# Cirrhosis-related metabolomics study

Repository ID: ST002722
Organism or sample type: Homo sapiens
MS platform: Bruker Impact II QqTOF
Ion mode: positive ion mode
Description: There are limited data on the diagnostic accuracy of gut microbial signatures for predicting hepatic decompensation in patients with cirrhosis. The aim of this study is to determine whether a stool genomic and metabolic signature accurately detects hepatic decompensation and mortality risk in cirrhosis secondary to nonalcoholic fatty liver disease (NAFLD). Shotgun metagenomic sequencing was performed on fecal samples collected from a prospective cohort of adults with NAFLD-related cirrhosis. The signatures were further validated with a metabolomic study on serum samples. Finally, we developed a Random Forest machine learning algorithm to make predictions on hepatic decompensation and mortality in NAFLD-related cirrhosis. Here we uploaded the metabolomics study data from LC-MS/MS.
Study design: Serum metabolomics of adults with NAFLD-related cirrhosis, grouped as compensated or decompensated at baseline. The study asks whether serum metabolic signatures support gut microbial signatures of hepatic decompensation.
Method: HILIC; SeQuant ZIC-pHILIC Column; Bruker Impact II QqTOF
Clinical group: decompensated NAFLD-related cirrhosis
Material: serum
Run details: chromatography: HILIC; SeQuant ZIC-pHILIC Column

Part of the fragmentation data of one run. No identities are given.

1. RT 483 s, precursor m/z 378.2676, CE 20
(118.090 71);(144.106 100);(145.112 8);(235.170 19);(261.186 57);(262.190 9);(264.272 15)

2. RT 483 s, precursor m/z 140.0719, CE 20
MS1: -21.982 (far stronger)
(84.084 100)

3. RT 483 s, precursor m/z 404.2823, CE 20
(118.090 23);(144.106 100);(261.187 41);(287.201 32)

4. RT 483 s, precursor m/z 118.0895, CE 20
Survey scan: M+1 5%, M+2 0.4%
(118.090 100)

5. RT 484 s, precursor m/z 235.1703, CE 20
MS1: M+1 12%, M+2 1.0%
(118.090 100);(119.093 5)

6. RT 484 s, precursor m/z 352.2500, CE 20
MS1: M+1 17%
(118.090 100);(119.093 5);(235.170 36);(236.173 4)

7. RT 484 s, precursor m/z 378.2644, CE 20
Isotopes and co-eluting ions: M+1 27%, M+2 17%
(118.090 79);(119.093 4);(144.106 100);(145.109 11);(235.170 23);(261.186 63);(262.190 11);(264.274 3)

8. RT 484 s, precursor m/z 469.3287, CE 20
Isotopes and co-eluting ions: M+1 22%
(118.090 41);(235.170 100);(236.173 10);(352.251 17);(353.253 3);(414.307 4)

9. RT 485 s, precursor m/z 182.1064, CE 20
(69.037 100)

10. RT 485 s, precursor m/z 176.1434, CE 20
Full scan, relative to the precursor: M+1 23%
(118.090 100);(119.093 5)

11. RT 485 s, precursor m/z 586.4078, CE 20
(118.090 8);(235.170 100);(236.173 9);(352.251 45);(353.253 10);(469.331 18);(470.335 4)

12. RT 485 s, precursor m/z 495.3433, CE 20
(86.100 5);(104.111 94);(118.090 14);(144.105 6);(184.078 100);(185.081 8);(235.170 18);(261.187 33);(262.187 4);(378.270 6);(478.339 11);(479.340 5)

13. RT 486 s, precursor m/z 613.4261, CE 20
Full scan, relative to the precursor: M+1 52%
(118.090 16);(235.169 21);(261.191 14);(496.347 100);(497.349 21);(613.425 35)

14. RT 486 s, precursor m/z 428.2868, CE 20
(155.014 41);(313.278 77);(393.248 100)

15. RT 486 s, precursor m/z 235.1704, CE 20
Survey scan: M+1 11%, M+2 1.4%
(118.090 100);(119.093 5)

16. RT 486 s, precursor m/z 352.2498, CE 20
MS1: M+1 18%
(118.090 100);(119.093 5);(235.170 33);(236.174 3)

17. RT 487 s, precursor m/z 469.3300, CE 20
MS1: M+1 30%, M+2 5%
(118.090 56);(119.093 4);(235.170 100);(236.173 10);(352.250 15);(353.253 3)

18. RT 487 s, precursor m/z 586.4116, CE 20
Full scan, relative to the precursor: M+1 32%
(118.090 12);(235.170 100);(236.173 12);(352.250 49);(353.254 7);(469.330 23);(470.333 5)

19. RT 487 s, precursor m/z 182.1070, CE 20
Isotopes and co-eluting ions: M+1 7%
(69.036 100)

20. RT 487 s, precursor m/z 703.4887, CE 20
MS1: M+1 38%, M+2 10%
(118.089 5);(184.078 36);(235.170 66);(236.174 10);(352.250 100);(353.253 20);(469.330 80);(470.332 17);(471.336 3);(586.410 30);(587.412 8);(701.567 5)

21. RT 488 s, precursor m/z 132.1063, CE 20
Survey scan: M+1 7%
(73.068 22);(84.084 59);(132.106 100)

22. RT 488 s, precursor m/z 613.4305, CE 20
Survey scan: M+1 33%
(118.090 16);(235.170 23);(261.187 15);(496.349 100);(497.350 28);(613.425 43)

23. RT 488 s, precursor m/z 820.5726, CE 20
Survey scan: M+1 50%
(118.089 10);(235.169 30);(352.251 95);(353.253 17);(469.330 100);(470.333 27);(586.409 69);(587.415 22);(703.488 32)

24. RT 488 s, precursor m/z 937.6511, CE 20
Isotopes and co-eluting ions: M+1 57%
(118.090 11);(235.169 17);(352.249 40);(469.330 100);(470.334 31);(586.410 71);(587.417 24);(703.492 48);(704.498 23);(820.566 26);(821.575 10)

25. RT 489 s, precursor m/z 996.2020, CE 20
(235.170 78);(352.253 97);(469.328 100);(470.336 36);(586.413 88)

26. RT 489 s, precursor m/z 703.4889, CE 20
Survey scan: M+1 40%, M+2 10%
(118.090 9);(184.078 28);(235.170 62);(236.173 9);(352.250 100);(353.254 16);(354.258 3);(469.331 89);(470.334 19);(471.339 4);(586.410 34);(587.412 12);(701.569 5)

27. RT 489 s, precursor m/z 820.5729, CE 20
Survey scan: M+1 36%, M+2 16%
(235.170 24);(352.251 100);(353.253 15);(469.330 95);(470.334 28);(586.411 74);(587.412 19);(703.492 32);(704.493 10)

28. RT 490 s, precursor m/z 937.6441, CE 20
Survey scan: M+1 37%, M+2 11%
(235.170 12);(352.251 34);(353.253 10);(469.331 100);(470.338 22);(586.410 72);(587.416 23);(703.495 46);(704.496 17);(820.570 21)

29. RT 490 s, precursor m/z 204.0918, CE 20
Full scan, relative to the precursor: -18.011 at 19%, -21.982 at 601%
(138.060 100)

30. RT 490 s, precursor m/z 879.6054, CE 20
(118.090 100);(235.171 59);(352.249 70);(469.331 97);(586.409 78)

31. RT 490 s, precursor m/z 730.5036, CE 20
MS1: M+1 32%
(184.079 44);(496.347 97);(613.427 100);(614.433 42)

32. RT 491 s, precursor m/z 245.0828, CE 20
(125.038 100);(155.049 71);(179.051 42);(191.050 44);(209.060 76)

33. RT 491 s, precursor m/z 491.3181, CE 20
(257.153 100)

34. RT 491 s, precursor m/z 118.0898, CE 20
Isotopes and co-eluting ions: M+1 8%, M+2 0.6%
(118.090 100)

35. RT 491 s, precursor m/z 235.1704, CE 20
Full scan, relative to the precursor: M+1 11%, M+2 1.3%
(118.090 100);(119.093 5)

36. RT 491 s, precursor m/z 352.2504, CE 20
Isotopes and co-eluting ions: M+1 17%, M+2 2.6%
(118.090 100);(119.093 5);(235.170 29);(236.173 3)

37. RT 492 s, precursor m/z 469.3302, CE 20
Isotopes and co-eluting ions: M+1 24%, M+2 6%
(118.090 52);(119.093 4);(235.170 100);(236.173 12);(352.250 18)

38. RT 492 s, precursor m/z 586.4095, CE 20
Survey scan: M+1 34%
(118.089 10);(235.170 100);(236.174 12);(352.251 52);(353.254 10);(469.330 23);(470.336 6)

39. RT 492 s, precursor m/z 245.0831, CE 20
(82.032 24);(120.048 21);(125.039 100);(155.049 75);(163.053 21);(167.049 27);(179.049 26);(191.051 41);(209.060 54)

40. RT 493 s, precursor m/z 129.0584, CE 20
(84.083 100)

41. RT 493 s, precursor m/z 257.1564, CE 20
(140.072 100)

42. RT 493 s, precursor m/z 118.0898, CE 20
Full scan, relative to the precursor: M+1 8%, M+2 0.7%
(118.090 100)

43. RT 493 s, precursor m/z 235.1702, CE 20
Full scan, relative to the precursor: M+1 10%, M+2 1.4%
(118.090 100);(119.093 5)

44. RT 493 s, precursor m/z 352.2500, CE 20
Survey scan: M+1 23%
(118.090 100);(119.093 5);(235.170 29);(236.173 3)

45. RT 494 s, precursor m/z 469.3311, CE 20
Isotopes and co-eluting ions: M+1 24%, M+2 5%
(118.090 54);(119.094 3);(235.170 100);(236.172 12);(352.249 16)

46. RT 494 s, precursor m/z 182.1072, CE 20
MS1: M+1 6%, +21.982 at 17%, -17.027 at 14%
(69.036 100)

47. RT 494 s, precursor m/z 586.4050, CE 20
(118.090 11);(235.170 100);(236.173 12);(352.250 55);(353.255 11);(469.330 21);(470.334 6)

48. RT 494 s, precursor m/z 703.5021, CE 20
(118.090 13);(184.078 100);(235.171 44);(352.251 59);(353.256 12);(469.332 48);(470.333 11);(586.408 18);(701.568 16)

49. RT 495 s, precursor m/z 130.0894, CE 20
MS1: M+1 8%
(84.084 100);(85.087 5);(130.090 13)

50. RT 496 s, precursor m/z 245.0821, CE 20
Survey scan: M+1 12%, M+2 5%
(82.032 32);(84.047 10);(96.048 15);(100.042 12);(112.044 8);(118.090 68);(120.048 12);(125.038 100);(139.054 13);(148.043 16);(155.049 75);(156.053 8);(163.055 15);(166.053 9);(167.050 29);(179.049 27);(191.050 42);(209.062 51)

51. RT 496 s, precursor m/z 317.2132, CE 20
(84.084 100);(118.090 11);(130.089 12);(254.180 14);(317.213 53)

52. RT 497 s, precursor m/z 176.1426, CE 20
(118.090 100);(119.093 6)

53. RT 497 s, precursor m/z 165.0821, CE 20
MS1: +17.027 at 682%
(120.084 100)

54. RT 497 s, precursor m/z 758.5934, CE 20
(184.079 100);(475.180 15)

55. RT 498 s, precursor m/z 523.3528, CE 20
(104.111 79);(184.078 100);(185.081 10);(521.347 13)

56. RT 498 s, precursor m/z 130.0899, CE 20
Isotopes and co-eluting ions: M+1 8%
(67.057 4);(84.084 100);(85.087 6);(130.090 11)

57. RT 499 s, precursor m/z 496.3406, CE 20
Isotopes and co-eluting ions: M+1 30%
(86.100 2);(104.110 40);(105.115 3);(184.078 48);(185.081 3);(313.280 2);(478.337 4);(494.336 3);(496.348 100)

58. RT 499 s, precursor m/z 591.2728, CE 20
(163.080 100);(167.089 40);(339.115 37)

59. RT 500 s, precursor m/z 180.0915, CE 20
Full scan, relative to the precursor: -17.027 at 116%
(69.036 100)

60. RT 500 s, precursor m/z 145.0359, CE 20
(84.083 100)
